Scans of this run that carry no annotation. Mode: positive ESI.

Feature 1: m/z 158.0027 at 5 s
peaks = {125.002: 100, 106.992: 48, 97.008: 42, 128.951: 10, 78.997: 9, 55.935: 8, 146.961: 6, 135.945: 5, 153.956: 3, 125.961: 2, 90.948: 2, 88.968: 2, 84.960: 2, 72.937: 2, 158.003: 2, 107.950: 2, 111.968: 2, 112.112: 1}

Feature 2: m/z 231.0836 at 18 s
peaks = {84.960: 100, 192.911: 59, 210.921: 33, 203.023: 31, 208.955: 24, 102.970: 21, 231.084: 20, 174.900: 15, 185.012: 11, 56.965: 10, 175.028: 10, 157.017: 9, 220.906: 9, 216.951: 8, 120.981: 6, 198.984: 6, 226.966: 6, 175.955: 6}

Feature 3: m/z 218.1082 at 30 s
peaks = {200.128: 100, 218.108: 75, 84.960: 25, 191.941: 21, 194.943: 10, 131.001: 10, 149.012: 10, 200.946: 10, 200.164: 8, 180.932: 7, 72.081: 6, 102.970: 6, 190.085: 6, 177.006: 6, 201.131: 6, 200.925: 6, 182.936: 6, 56.965: 6}

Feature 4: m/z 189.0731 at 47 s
peaks = {84.960: 100, 175.955: 42, 102.970: 24, 161.958: 23, 184.960: 23, 121.966: 17, 170.963: 12, 120.981: 10, 166.950: 9, 56.965: 8, 167.978: 6, 143.997: 5, 81.034: 5, 88.952: 5, 152.953: 4, 94.065: 4, 172.097: 4, 163.028: 4}

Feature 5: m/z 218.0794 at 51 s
peaks = {200.128: 100, 84.960: 31, 194.943: 31, 218.081: 27, 191.941: 25, 200.946: 17, 149.012: 11, 200.926: 10, 180.931: 9, 190.085: 7, 182.936: 7, 200.164: 6, 102.970: 6, 131.001: 6, 56.965: 6, 177.007: 5, 191.023: 5, 88.953: 5}

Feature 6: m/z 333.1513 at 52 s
peaks = {333.151: 100, 135.003: 26, 227.200: 22, 319.382: 8, 90.977: 8, 310.375: 4, 149.059: 4, 84.960: 4, 329.891: 3, 317.373: 3, 236.964: 3, 302.891: 3, 326.377: 3, 264.930: 2, 264.955: 2, 286.976: 2, 292.928: 2, 184.969: 2}

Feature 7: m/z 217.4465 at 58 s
peaks = {200.128: 100, 84.960: 36, 194.943: 29, 191.941: 26, 200.947: 20, 182.936: 10, 190.086: 9, 102.970: 9, 149.012: 9, 200.165: 6, 177.007: 5, 205.939: 5, 176.071: 5, 56.965: 4, 199.996: 4, 176.934: 4, 161.958: 4, 120.981: 3}

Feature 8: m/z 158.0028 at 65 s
peaks = {125.002: 100, 106.992: 45, 97.008: 43, 78.997: 9, 128.951: 6, 55.935: 6, 146.961: 4, 135.945: 3, 153.956: 2, 84.960: 2, 158.003: 2, 125.961: 1, 112.112: 1, 88.968: 1, 90.948: 1, 112.075: 1, 148.018: 1, 111.968: 1}

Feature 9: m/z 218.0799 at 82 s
peaks = {200.128: 100, 218.081: 30, 84.960: 30, 194.944: 29, 191.941: 26, 200.946: 15, 149.012: 11, 180.931: 9, 200.926: 8, 182.936: 7, 200.166: 6, 177.007: 5, 102.970: 5, 190.085: 5, 199.996: 5, 56.965: 5, 131.001: 5, 173.012: 5}

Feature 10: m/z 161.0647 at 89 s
peaks = {84.960: 100, 113.964: 45, 131.974: 23, 102.970: 22, 138.034: 17, 72.937: 11, 120.981: 11, 161.065: 9, 143.997: 8, 90.948: 7, 139.051: 7, 114.128: 6, 56.965: 6, 72.081: 5, 100.076: 5, 114.966: 4, 56.943: 4, 134.012: 4}

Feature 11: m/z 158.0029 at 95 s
peaks = {125.002: 100, 106.992: 45, 97.008: 43, 78.997: 9, 128.951: 6, 55.935: 5, 146.961: 4, 135.945: 3, 84.960: 2, 153.956: 2, 112.112: 2, 158.003: 1, 125.961: 1, 88.969: 1, 90.948: 1, 148.018: 1, 112.076: 1, 72.937: 1}

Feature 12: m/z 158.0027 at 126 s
peaks = {125.002: 100, 106.992: 46, 97.007: 43, 78.997: 9, 128.951: 4, 55.935: 4, 146.961: 2, 135.945: 2, 84.960: 2, 158.003: 2, 153.956: 1, 112.112: 1, 112.076: 1, 148.018: 1}

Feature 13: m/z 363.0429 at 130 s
peaks = {353.059: 100, 363.043: 52, 335.048: 36, 208.039: 29, 232.928: 15, 226.050: 13, 180.044: 9, 84.960: 9, 250.939: 8, 354.062: 7, 317.036: 7, 305.156: 6, 198.055: 4, 336.049: 4, 320.898: 3, 271.086: 3, 204.932: 3, 231.995: 3}

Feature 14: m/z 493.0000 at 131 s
peaks = {465.006: 100, 483.015: 50, 353.060: 40, 371.071: 36, 232.928: 32, 446.998: 22, 466.008: 13, 427.028: 9, 409.016: 7, 335.047: 7, 251.143: 6, 132.147: 6, 336.130: 6, 70.092: 5}

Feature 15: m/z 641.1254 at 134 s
peaks = {371.070: 100, 353.059: 95, 363.043: 54, 335.047: 31, 613.133: 18, 381.051: 16, 595.119: 11, 208.039: 10, 372.072: 8, 317.037: 5, 226.050: 4, 362.996: 4, 354.064: 4, 381.008: 3, 323.059: 3, 510.680: 2, 317.003: 2, 299.342: 2}

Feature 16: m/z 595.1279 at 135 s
peaks = {317.046: 100, 485.302: 14, 353.059: 13, 371.070: 13, 323.054: 5, 279.089: 4, 344.054: 4, 335.046: 4, 318.051: 4, 164.035: 3, 387.301: 3, 548.420: 3, 243.099: 3, 337.183: 3, 195.788: 3, 173.138: 3, 174.198: 3, 75.935: 2}

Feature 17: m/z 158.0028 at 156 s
peaks = {125.002: 100, 106.992: 43, 97.008: 42, 78.997: 9, 128.951: 2, 55.935: 2, 84.960: 2, 146.961: 2, 158.003: 2, 148.018: 1, 135.945: 1, 112.112: 1}

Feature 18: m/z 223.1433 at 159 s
peaks = {176.981: 100, 199.996: 83, 194.991: 15, 155.975: 14, 113.964: 13, 181.133: 11, 201.009: 10, 195.149: 10, 223.143: 10, 174.983: 10, 84.960: 8, 159.969: 7, 200.970: 7, 177.956: 7, 141.958: 6, 181.986: 6, 177.007: 6, 182.902: 5}

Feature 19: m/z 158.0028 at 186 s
peaks = {125.002: 100, 106.992: 43, 97.008: 42, 78.997: 8, 128.951: 2, 84.960: 2, 158.003: 2, 55.935: 2, 148.018: 1, 112.112: 1, 146.961: 1, 112.076: 1}

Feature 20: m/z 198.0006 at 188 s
peaks = {174.985: 100, 198.001: 34, 125.002: 17, 106.992: 8, 156.974: 8, 158.003: 7, 84.960: 6, 176.013: 4, 175.955: 4, 179.990: 3, 175.984: 3, 97.008: 2, 184.961: 2, 170.118: 2, 102.970: 1, 176.990: 1}

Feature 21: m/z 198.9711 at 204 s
peaks = {174.985: 100, 125.002: 81, 106.992: 37, 158.003: 37, 176.013: 21, 84.960: 16, 97.008: 14, 176.980: 11, 175.956: 10, 175.984: 9, 156.974: 7, 184.960: 5, 179.990: 4, 74.097: 4, 102.970: 3, 78.997: 3, 128.950: 2, 194.991: 2}

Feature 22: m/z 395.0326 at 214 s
peaks = {385.049: 100, 367.038: 84, 370.025: 10, 349.027: 8, 386.052: 8, 368.041: 6, 352.014: 6, 227.200: 3, 395.033: 3, 366.865: 3, 298.934: 2, 390.056: 2, 369.017: 2, 306.062: 1, 351.008: 1, 288.052: 1, 338.868: 1, 355.044: 1}

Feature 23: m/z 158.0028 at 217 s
peaks = {125.002: 100, 106.992: 45, 97.008: 44, 78.997: 8, 84.960: 2, 148.018: 2, 158.003: 2, 112.112: 1, 128.951: 1, 55.935: 1, 56.965: 1, 130.008: 1, 112.076: 1}

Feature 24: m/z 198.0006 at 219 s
peaks = {174.985: 100, 198.001: 34, 125.002: 28, 158.003: 13, 106.992: 12, 176.013: 7, 156.974: 7, 84.960: 6, 97.008: 5, 175.955: 4, 179.990: 4, 175.984: 3, 184.961: 2, 170.118: 2, 102.970: 1, 180.103: 1}

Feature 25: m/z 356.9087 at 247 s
peaks = {90.977: 100, 220.935: 67, 288.921: 16, 310.905: 4, 319.382: 3, 89.060: 3, 84.960: 3, 328.889: 3, 201.791: 2, 201.965: 2, 69.971: 2, 60.982: 2}

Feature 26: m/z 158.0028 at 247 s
peaks = {125.002: 100, 97.008: 42, 106.992: 42, 78.997: 8, 84.960: 2, 148.018: 2, 112.112: 2, 158.003: 1, 56.965: 1, 112.076: 1, 128.951: 1, 130.008: 1, 55.935: 1, 90.977: 1}

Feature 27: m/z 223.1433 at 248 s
peaks = {176.981: 100, 199.996: 90, 194.991: 20, 113.964: 15, 159.969: 11, 155.975: 11, 141.958: 10, 223.143: 8, 181.133: 7, 181.985: 7, 195.149: 7, 131.974: 6, 200.972: 6, 174.983: 6, 177.956: 5, 136.112: 4, 177.007: 4, 200.997: 4}

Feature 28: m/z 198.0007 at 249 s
peaks = {174.985: 100, 125.002: 42, 198.001: 36, 158.003: 18, 106.992: 18, 176.013: 12, 156.974: 8, 84.960: 8, 97.008: 6, 175.956: 5, 179.990: 4, 170.118: 3, 175.984: 3, 184.961: 2, 102.970: 2, 78.997: 1, 163.963: 1, 166.950: 1}

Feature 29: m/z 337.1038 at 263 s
peaks = {290.897: 100, 308.907: 97, 314.926: 59, 337.103: 44, 232.928: 39, 286.932: 29, 314.882: 26, 250.939: 18, 296.915: 18, 291.896: 8, 84.960: 7, 309.910: 7, 295.917: 7, 90.976: 7, 272.887: 4, 84.081: 4, 262.911: 4, 214.798: 4}

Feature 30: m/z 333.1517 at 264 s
peaks = {333.152: 100, 135.003: 59, 227.201: 33, 149.060: 12, 236.966: 5, 264.960: 3, 150.064: 3, 259.040: 2, 101.096: 2, 82.982: 2, 57.036: 2}

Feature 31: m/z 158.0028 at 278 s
peaks = {125.002: 100, 97.008: 43, 106.992: 43, 102.091: 8, 78.997: 8, 84.960: 3, 112.112: 3, 112.075: 2, 57.070: 2, 56.965: 2, 90.977: 2, 148.018: 2, 158.003: 2, 55.935: 1, 128.951: 1, 128.019: 1, 146.961: 1, 130.008: 1}

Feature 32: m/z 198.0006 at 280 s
peaks = {174.985: 100, 125.002: 67, 198.001: 46, 106.992: 27, 158.003: 26, 176.013: 17, 84.960: 15, 97.007: 10, 156.974: 8, 175.956: 7, 170.118: 6, 184.960: 6, 179.991: 5, 193.002: 5, 180.102: 4, 163.963: 4, 175.985: 3, 56.965: 3}

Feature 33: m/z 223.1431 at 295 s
peaks = {176.981: 100, 199.996: 91, 113.964: 22, 159.969: 20, 141.959: 17, 194.991: 17, 155.975: 17, 200.972: 10, 177.956: 9, 195.149: 9, 181.986: 7, 223.143: 7, 131.974: 7, 181.133: 7, 90.977: 6, 149.023: 6, 200.997: 5, 182.902: 5}

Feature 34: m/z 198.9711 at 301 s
peaks = {125.002: 100, 158.003: 47, 106.992: 44, 174.985: 32, 176.013: 27, 97.008: 18, 84.960: 14, 176.981: 9, 175.955: 9, 74.097: 6, 184.961: 4, 128.951: 4, 78.997: 3, 102.970: 3, 146.961: 2, 100.076: 2, 148.019: 2, 166.950: 2}

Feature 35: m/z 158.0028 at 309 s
peaks = {125.003: 100, 97.008: 43, 106.992: 42, 78.997: 7, 112.112: 5, 90.977: 4, 84.960: 3, 102.091: 3, 112.076: 3, 86.097: 2, 148.018: 2, 128.019: 2, 56.965: 2, 128.951: 2, 84.081: 2, 55.935: 2, 98.096: 1, 158.003: 1}

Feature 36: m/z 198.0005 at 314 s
peaks = {125.002: 100, 174.985: 99, 106.992: 44, 158.003: 42, 198.001: 38, 176.013: 25, 84.960: 21, 97.008: 15, 170.118: 12, 175.956: 10, 184.961: 7, 163.963: 6, 156.974: 6, 180.102: 4, 180.066: 4, 161.958: 2, 179.990: 2, 95.085: 2}

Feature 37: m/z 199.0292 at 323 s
peaks = {125.003: 100, 106.992: 40, 158.003: 40, 176.013: 22, 174.985: 17, 84.960: 15, 97.008: 14, 176.981: 10, 74.097: 9, 175.956: 7, 128.951: 6, 146.962: 4, 184.961: 4, 100.076: 4, 163.962: 4, 78.997: 3, 102.970: 3, 158.154: 3}

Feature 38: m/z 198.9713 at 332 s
peaks = {125.003: 100, 158.003: 43, 106.992: 40, 176.013: 25, 174.985: 21, 84.960: 15, 97.008: 15, 74.097: 11, 176.981: 7, 128.951: 6, 175.955: 6, 181.097: 5, 184.961: 4, 100.076: 4, 78.997: 4, 146.961: 3, 163.963: 3, 170.118: 3}

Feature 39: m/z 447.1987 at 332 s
peaks = {419.177: 100, 119.085: 43, 401.168: 29, 135.080: 16, 437.188: 14, 420.181: 9, 133.065: 8, 149.060: 4, 120.089: 4, 442.194: 4, 365.145: 3, 206.846: 3, 235.269: 3, 272.828: 2, 209.200: 2, 283.759: 2, 89.060: 2, 67.048: 2}

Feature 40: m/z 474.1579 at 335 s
peaks = {405.162: 100, 451.141: 26, 232.929: 22, 387.149: 21, 428.176: 13, 423.173: 12, 250.939: 11, 406.162: 9, 87.044: 9, 428.841: 5, 433.134: 4, 469.151: 3, 362.889: 3, 410.166: 3, 113.064: 2}

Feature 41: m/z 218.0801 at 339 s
peaks = {200.128: 100, 218.081: 23, 172.954: 11, 84.960: 9, 149.012: 8, 172.075: 6, 105.033: 3, 200.925: 2, 199.996: 2, 81.033: 2, 131.001: 2, 201.131: 2, 70.065: 2, 152.107: 2, 106.087: 2, 200.070: 2, 177.007: 2, 190.086: 2}

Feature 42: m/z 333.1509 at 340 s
peaks = {333.152: 100, 135.003: 72, 149.060: 51, 227.200: 32, 150.063: 15, 264.962: 7, 105.034: 3, 218.954: 3, 86.067: 3, 94.068: 2}

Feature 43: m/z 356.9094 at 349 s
peaks = {90.977: 100, 220.935: 66, 288.922: 22, 89.060: 6, 338.872: 3, 309.906: 2, 320.859: 2, 294.725: 2, 100.127: 1, 296.059: 1, 111.917: 1, 64.935: 1}

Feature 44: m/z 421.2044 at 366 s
peaks = {421.201: 100, 227.201: 87, 306.926: 6, 101.078: 5, 165.909: 5, 83.109: 5, 140.823: 5}

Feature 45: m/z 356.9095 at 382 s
peaks = {90.977: 100, 220.935: 64, 288.921: 24, 320.859: 4, 338.868: 1, 256.126: 1, 321.859: 1, 152.947: 1, 183.036: 1, 126.964: 1, 89.060: 1}

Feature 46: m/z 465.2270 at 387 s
peaks = {119.086: 100, 227.201: 30, 465.228: 22, 120.089: 11, 135.081: 3, 233.958: 2, 412.781: 2, 68.020: 2, 62.938: 2}

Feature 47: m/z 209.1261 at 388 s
peaks = {84.960: 100, 143.997: 33, 102.970: 20, 209.126: 15, 125.986: 12, 120.981: 8, 112.076: 4, 145.000: 4, 162.008: 4, 85.963: 3, 164.107: 3, 186.964: 3, 150.091: 2, 86.956: 2, 126.990: 2, 140.070: 2, 84.081: 2, 150.128: 2}

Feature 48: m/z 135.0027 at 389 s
peaks = {84.960: 100, 71.029: 86, 80.035: 19, 102.970: 19, 56.965: 18, 120.981: 12, 83.038: 11, 135.003: 6, 111.020: 6, 92.949: 6, 88.076: 6, 72.028: 5, 102.015: 5, 123.964: 5, 86.096: 5, 70.065: 4, 116.070: 4, 108.081: 4}

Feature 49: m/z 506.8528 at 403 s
peaks = {136.052: 100, 342.881: 40, 370.877: 15, 392.856: 11, 124.112: 10, 177.978: 7, 274.218: 7, 223.846: 7, 383.901: 7, 85.083: 6, 178.829: 6, 167.804: 6, 90.002: 6, 58.054: 6}

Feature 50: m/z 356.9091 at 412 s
peaks = {90.977: 100, 220.935: 62, 288.921: 24, 320.858: 6, 309.897: 2, 89.060: 2, 338.870: 1, 87.044: 1, 310.898: 1}

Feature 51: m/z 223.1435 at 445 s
peaks = {155.975: 100, 200.972: 84, 177.956: 62, 113.964: 32, 156.984: 30, 159.969: 27, 141.959: 25, 174.993: 16, 137.964: 15, 132.959: 15, 131.974: 12, 223.143: 11, 159.946: 9, 153.959: 8, 201.973: 8, 114.948: 8, 90.976: 8, 178.957: 6}

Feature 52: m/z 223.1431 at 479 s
peaks = {155.975: 100, 200.972: 69, 177.956: 62, 156.983: 27, 174.993: 17, 223.143: 16, 113.964: 16, 132.959: 15, 137.964: 14, 141.959: 14, 159.969: 14, 195.149: 8, 131.974: 8, 181.133: 7, 159.946: 7, 153.959: 6, 182.962: 6, 114.948: 5}

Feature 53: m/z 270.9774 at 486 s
peaks = {135.003: 100, 184.889: 12, 230.077: 3, 57.070: 3, 92.958: 3, 82.988: 2, 192.163: 2}

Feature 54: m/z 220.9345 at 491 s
peaks = {90.977: 100, 80.948: 19, 112.112: 5, 74.053: 3}

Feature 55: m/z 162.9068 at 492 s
peaks = {121.065: 100, 162.907: 98, 125.010: 51, 67.023: 41}

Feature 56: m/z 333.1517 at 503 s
peaks = {333.152: 100, 129.987: 17, 227.201: 13, 62.982: 4, 309.875: 4, 184.890: 3, 311.688: 2, 320.903: 2, 90.977: 2}

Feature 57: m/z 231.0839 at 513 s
peaks = {184.889: 100, 231.084: 18, 185.890: 13, 214.145: 12, 148.087: 8, 90.976: 5, 75.044: 4, 86.097: 4}

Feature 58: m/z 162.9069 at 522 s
peaks = {121.065: 100, 162.907: 87, 116.054: 61}

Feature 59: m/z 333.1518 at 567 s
peaks = {129.987: 100, 333.151: 71, 62.982: 19, 90.976: 19, 197.975: 13, 265.963: 5, 158.965: 3, 135.099: 2, 140.062: 2}

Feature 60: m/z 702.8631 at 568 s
peaks = {226.952: 100, 158.964: 55, 90.977: 46, 362.927: 7, 217.123: 5, 68.928: 3}

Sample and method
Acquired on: Q Exactive
Study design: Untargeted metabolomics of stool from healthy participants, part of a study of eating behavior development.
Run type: blank
Method: C18 RP-UHPLC, Q Exactive, positive mode
Data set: SEED Group - Eating behavior development in infants
Tags: Metabolomics
Repository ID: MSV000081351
